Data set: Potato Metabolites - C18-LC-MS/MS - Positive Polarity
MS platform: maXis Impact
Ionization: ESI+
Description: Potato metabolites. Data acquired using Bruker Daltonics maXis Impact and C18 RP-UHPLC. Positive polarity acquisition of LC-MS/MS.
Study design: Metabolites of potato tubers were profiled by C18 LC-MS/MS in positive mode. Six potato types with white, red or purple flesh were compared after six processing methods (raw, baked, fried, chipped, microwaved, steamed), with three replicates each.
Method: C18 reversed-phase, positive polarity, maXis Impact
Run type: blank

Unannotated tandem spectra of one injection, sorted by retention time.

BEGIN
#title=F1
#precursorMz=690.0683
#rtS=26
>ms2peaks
145.0484,81
189.1718,112
193.8689,83
237.0901,90
255.9776,88
267.0085,81
279.2150,116
304.9601,99
347.8758,114
370.9459,86
412.8269,90
434.8352,116
461.4126,110
463.9017,86
498.8167,105
513.3851,86
520.9771,83
540.0060,169
544.7833,92
571.7999,143
622.0286,999
623.0237,182
END

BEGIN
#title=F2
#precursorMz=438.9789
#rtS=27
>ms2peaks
130.9788,999
132.9582,514
145.9678,245
150.9669,332
155.9470,365
156.9582,266
158.9729,502
160.9532,368
172.9920,474
173.9593,733
174.9654,342
176.9881,471
182.9728,358
184.9504,502
187.9397,363
199.0046,749
200.9839,356
202.9643,619
204.9591,254
224.9813,537
245.0143,299
246.9545,351
END

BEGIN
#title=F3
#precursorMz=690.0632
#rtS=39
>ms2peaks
115.9665,90
116.9321,125
167.1465,114
195.0777,67
269.9259,69
342.8872,95
413.7565,77
420.4078,75
421.9421,79
422.0320,88
444.8051,80
455.9830,84
457.3852,88
477.9912,90
489.4333,82
491.7939,133
540.0301,71
582.0389,71
602.0203,97
622.0259,999
623.0310,292
660.7271,71
END

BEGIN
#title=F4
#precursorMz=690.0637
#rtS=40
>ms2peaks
225.0854,66
285.2878,66
295.8895,76
299.9942,60
302.9460,74
373.9619,64
375.9447,66
384.0414,85
395.9940,69
401.3575,60
408.2462,74
409.8628,71
421.8441,67
477.9916,85
490.2255,73
539.9981,78
558.0208,80
601.9994,89
620.7448,64
622.0301,999
623.0445,163
648.9787,89
END

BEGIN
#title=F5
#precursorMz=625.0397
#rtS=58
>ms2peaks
393.9683,49
475.9918,44
477.9913,84
540.0054,144
541.0072,50
558.0171,51
622.0283,999
623.0320,424
END

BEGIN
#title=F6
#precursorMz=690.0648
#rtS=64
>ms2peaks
188.9886,63
226.9297,56
257.9951,63
260.9385,66
284.9622,58
387.2549,72
389.1393,61
393.9550,59
396.9243,56
403.2239,61
405.2587,69
472.9947,58
475.8140,64
476.0111,67
509.8680,71
540.0042,163
555.0363,72
602.0232,67
622.0247,999
622.9413,109
623.0231,125
636.9542,76
END

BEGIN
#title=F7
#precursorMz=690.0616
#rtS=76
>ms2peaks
172.9884,66
185.0406,89
255.1131,87
286.8585,64
335.1591,77
396.9879,62
399.3884,91
405.8876,76
422.4653,96
436.0635,87
475.9949,74
484.2349,96
525.0288,74
528.1268,74
540.0072,208
540.2589,77
566.7950,70
602.0307,70
622.0309,999
622.3165,96
623.0381,130
655.9116,66
END

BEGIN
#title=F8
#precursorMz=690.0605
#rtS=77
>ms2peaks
116.0351,91
265.0110,72
286.8586,69
289.9516,106
393.9779,82
403.2136,72
452.3985,89
463.8762,78
479.9479,69
486.9384,98
495.9125,95
504.0217,67
519.4128,76
526.8392,91
536.4069,111
540.0219,71
582.0250,67
602.0300,117
621.6224,71
622.0264,999
623.0366,143
624.0356,110
END

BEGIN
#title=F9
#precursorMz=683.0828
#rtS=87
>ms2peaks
310.9232,45
340.9096,47
474.3366,47
540.0048,107
621.4788,58
622.0269,999
623.0339,276
624.0320,98
624.0828,72
625.6183,59
639.9391,44
END

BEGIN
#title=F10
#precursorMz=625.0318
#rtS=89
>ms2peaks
393.9712,45
475.9914,48
477.9887,73
540.0052,168
541.0073,49
558.0159,47
622.0288,999
623.0311,364
END

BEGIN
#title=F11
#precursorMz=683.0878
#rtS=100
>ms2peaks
123.1182,51
355.0852,43
429.8701,45
473.1724,44
477.9919,46
492.3192,45
539.9803,43
541.0225,60
560.4415,44
607.4762,44
621.7414,45
622.0273,999
623.0247,205
624.0297,104
END

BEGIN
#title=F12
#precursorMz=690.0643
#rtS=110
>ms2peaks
120.9131,93
125.9919,91
132.9827,127
246.9480,89
343.8530,109
390.2820,86
413.7166,91
413.9714,107
437.2812,89
449.8522,102
458.8966,91
475.9834,96
480.7326,121
489.8168,86
541.0096,91
543.6985,100
556.9593,91
622.0283,999
623.0323,112
625.0331,96
628.0541,98
667.9900,91
END

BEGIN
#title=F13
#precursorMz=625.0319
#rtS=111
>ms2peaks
393.9702,42
477.9880,69
540.0062,170
541.0079,43
558.0167,68
622.0284,999
623.0303,385
END

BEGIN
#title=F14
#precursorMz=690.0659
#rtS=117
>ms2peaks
136.9557,87
154.9958,103
263.0177,87
290.9294,79
330.9211,111
344.8675,75
389.3201,85
431.8719,77
434.8728,72
441.9837,89
464.7332,79
477.9859,133
520.0029,83
540.0085,149
576.0874,81
618.7505,79
619.6856,145
622.0318,999
623.0328,300
624.0492,81
649.4606,83
649.9623,75
END

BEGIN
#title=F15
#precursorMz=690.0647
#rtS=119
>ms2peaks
198.9741,114
316.9050,88
384.7943,72
400.9876,80
404.8951,70
412.9000,68
424.9540,78
457.2157,68
470.3137,74
485.9607,112
503.7854,74
581.6992,70
582.0253,90
602.0204,114
612.7462,86
617.8459,72
622.0278,999
622.1425,98
623.0303,213
624.0322,114
650.0234,78
651.9867,92
END

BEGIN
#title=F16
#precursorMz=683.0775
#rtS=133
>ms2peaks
371.9771,42
477.9679,45
490.9439,47
520.4468,41
540.0107,101
581.5025,45
621.5880,54
622.0297,999
622.1404,50
623.0220,137
624.0392,59
625.8784,40
644.0098,65
END

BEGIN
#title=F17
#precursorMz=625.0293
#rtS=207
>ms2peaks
393.9709,44
455.9868,59
477.9883,62
540.0038,139
558.0178,55
622.0284,999
623.0301,411
END

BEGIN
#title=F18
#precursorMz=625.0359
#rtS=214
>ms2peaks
393.9682,53
475.9914,61
477.9886,64
540.0065,198
541.0063,45
558.0142,61
622.0287,999
623.0302,386
END

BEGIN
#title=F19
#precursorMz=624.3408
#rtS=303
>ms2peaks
393.9721,49
475.9975,43
477.9886,72
540.0054,132
558.0162,51
622.0286,999
END

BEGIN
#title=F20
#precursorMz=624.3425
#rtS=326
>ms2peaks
393.9697,52
475.9919,41
477.9908,67
540.0046,151
558.0141,50
622.0281,999
END

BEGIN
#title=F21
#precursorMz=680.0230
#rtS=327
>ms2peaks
99.0693,98
129.1056,187
136.0683,115
169.1449,115
196.1208,100
215.1400,366
216.1031,142
216.1457,140
243.1419,183
275.1206,102
276.1736,100
289.1330,113
290.9480,145
299.1373,125
317.1447,155
429.2232,117
585.3158,115
588.9581,111
622.0276,999
623.0242,104
641.6556,102
670.8245,108
END

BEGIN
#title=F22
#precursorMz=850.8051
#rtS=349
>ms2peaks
76.1089,709
84.0839,744
107.9665,627
130.1093,500
186.0754,557
221.0972,581
245.1982,557
301.1942,546
375.1783,592
426.3076,523
455.2535,674
462.0069,511
468.9348,627
526.5975,720
579.8542,511
589.3635,604
602.3172,500
622.0236,546
650.6672,511
712.3106,511
763.7314,836
850.8008,999
END

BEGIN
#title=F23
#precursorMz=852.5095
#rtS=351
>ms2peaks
852.5093,999
END

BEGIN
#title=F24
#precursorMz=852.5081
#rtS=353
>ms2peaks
86.0943,25
114.0475,26
118.0637,24
120.1033,26
169.1345,21
172.0796,18
200.1088,20
237.1209,30
245.1888,18
287.1112,20
464.7589,21
584.8443,20
606.8541,18
620.1659,18
623.3042,26
624.9136,19
643.7322,25
724.6056,21
749.5115,20
763.4182,18
850.8060,23
852.5090,999
END

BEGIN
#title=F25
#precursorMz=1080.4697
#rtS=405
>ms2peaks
86.0988,122
98.0584,128
102.0580,120
116.0696,999
117.0771,223
120.0827,191
136.0736,132
143.1199,148
185.0966,168
187.1439,217
189.0815,140
229.1514,347
257.1399,124
261.0862,124
288.1327,126
687.0237,161
919.1528,116
931.3700,116
1021.4286,158
1046.0791,128
1077.9751,223
1078.4644,154
END

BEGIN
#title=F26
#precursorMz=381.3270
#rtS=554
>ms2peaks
96.0098,112
111.0368,280
111.0606,154
111.1151,104
113.9626,112
120.9109,100
127.0322,112
145.0401,142
147.0361,123
156.9700,97
162.0475,97
172.9049,114
174.9528,119
177.1293,154
207.0106,107
273.9247,123
295.1379,109
309.1168,112
363.3149,202
364.3259,128
375.2246,126
381.3299,999
END

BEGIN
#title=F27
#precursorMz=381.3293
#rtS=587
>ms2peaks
95.0014,97
111.0377,229
112.0414,56
113.0238,70
127.0287,132
129.0483,243
131.0227,53
145.0422,176
154.0147,57
164.0075,93
191.0391,56
192.8876,60
211.0699,59
219.0267,55
322.9261,56
345.2783,82
347.2928,102
363.3146,106
366.3061,57
367.2983,57
371.9927,57
381.3321,999
END

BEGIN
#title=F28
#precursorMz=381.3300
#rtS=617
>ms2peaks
83.0317,89
99.0653,88
108.0471,136
111.0376,325
112.0329,120
113.0149,125
117.9557,96
127.0334,158
129.0487,460
132.0328,89
145.0405,211
146.0441,79
177.0023,89
179.8415,77
183.0339,77
231.0007,93
288.0892,91
300.8412,91
340.8620,99
363.3137,125
365.2955,89
381.3287,999
END

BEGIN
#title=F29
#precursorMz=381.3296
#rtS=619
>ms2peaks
95.0060,172
111.0384,271
112.0350,118
113.0348,118
121.0180,104
127.0311,125
128.0374,97
129.0475,341
131.0318,107
145.0411,556
155.0898,197
159.0620,121
165.0824,107
180.1054,121
247.9174,123
275.9224,93
345.2674,104
347.2980,153
363.3175,148
365.2957,179
367.3246,111
381.3286,999
END

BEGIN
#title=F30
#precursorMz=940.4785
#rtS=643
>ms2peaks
91.0396,192
104.0747,150
144.0631,224
162.0768,290
163.0565,143
261.0376,143
298.2751,143
324.1286,497
486.1798,534
487.1857,135
594.2393,160
598.1367,148
618.2195,157
618.2569,135
664.6230,999
665.6276,657
666.6290,226
667.6252,140
760.1882,295
877.5239,155
922.2513,212
923.2800,140
END

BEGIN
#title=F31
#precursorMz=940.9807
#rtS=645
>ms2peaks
85.0257,136
125.0985,162
133.0493,238
144.0708,124
162.0768,657
163.0565,136
163.0792,158
204.0811,124
261.0334,199
280.2638,170
298.2757,170
306.1199,133
324.1302,369
325.1309,225
486.1848,165
598.1337,153
664.6236,999
665.6293,405
666.6402,192
760.1886,383
888.6794,136
922.2407,172
END

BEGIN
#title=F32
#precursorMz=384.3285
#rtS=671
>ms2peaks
103.9510,75
109.9361,93
127.0308,104
128.0310,88
130.0480,88
147.0984,131
159.0169,131
163.1099,77
213.0067,93
214.8971,90
258.9672,90
283.9865,93
285.0094,108
290.3039,77
314.0584,79
327.1989,77
364.1989,104
364.3142,111
366.3155,93
382.3374,316
382.4236,104
384.3291,999
END

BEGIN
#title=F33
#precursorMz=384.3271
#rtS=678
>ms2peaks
102.0341,71
107.0842,102
120.0816,104
127.0969,106
129.0637,130
131.0045,157
133.0997,80
172.9076,75
176.0989,115
188.9698,108
197.1163,88
237.0936,95
238.9648,75
254.9166,95
306.8872,99
326.3546,128
346.1023,99
364.3173,84
366.2930,91
368.3966,84
382.3287,168
384.3310,999
END

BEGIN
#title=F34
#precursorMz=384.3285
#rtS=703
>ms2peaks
103.9552,76
116.0161,80
123.0081,84
131.0479,76
163.1355,66
176.0779,106
187.0779,66
188.8579,85
227.2119,68
266.8760,70
270.7914,84
281.0760,76
290.0063,80
300.7739,80
320.8003,80
339.1540,84
344.9199,99
360.2903,78
364.3301,68
367.2872,70
382.3216,173
384.3277,999
END

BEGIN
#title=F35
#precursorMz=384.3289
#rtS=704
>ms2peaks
107.0534,74
111.0398,91
121.1014,140
129.0479,77
131.0433,66
132.0505,149
158.0632,110
167.8752,72
191.9775,96
196.8959,70
198.0079,98
226.0655,77
228.8663,77
231.0282,68
271.0237,76
282.9158,98
310.1563,72
344.3255,79
354.0263,145
381.3391,83
382.3459,179
384.3275,999
END

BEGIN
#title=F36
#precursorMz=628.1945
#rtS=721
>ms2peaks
149.0463,222
207.0297,221
223.0634,606
224.0654,88
225.0450,285
226.0455,95
267.0009,178
268.9868,150
281.0544,307
285.0095,384
287.0110,92
298.0926,94
299.0606,664
301.0579,140
355.0712,999
356.0695,358
357.0696,257
358.0623,90
360.0269,135
371.1011,239
372.1022,104
373.0863,92
END

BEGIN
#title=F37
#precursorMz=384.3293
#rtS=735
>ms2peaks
104.0586,80
107.0451,41
117.9602,57
119.9553,55
121.0992,47
127.0970,55
132.0490,99
147.0359,40
156.9179,53
225.1068,44
226.0056,42
264.9727,63
280.9460,47
281.9166,46
296.0270,41
324.0276,78
327.3432,87
348.8451,59
382.2714,51
382.3325,198
382.4269,55
384.3299,999
END

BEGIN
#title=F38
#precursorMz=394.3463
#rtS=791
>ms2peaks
132.9874,99
134.0963,139
135.1053,88
136.0221,80
140.9969,71
151.9416,73
165.1121,75
170.0346,77
174.9872,88
191.0474,75
193.1253,70
223.9835,73
229.1297,68
247.0795,77
251.1750,71
300.0087,75
322.2620,70
355.1232,68
377.1764,73
379.3127,146
391.2808,73
394.3464,999
END

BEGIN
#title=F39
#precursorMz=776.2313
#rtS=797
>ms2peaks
149.0453,161
223.0627,307
225.0503,224
226.0436,134
266.9988,150
281.0514,317
285.0130,227
297.0854,231
298.0799,189
299.0608,441
300.0685,231
341.0191,183
355.0688,999
356.0740,231
357.0613,163
359.0294,414
360.0256,155
371.0994,428
416.0364,126
429.0887,342
430.0847,132
431.0792,144
END

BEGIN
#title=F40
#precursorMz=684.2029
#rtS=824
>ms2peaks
147.0669,171
149.0425,365
221.0872,468
225.0435,248
239.0928,575
240.0937,227
281.0472,296
285.0136,355
299.0594,516
341.0186,493
342.0211,391
344.0264,202
355.0695,726
357.0644,186
359.0264,999
360.0250,475
361.0250,355
420.0063,210
420.9973,238
429.0923,915
430.0881,266
431.0845,496
END
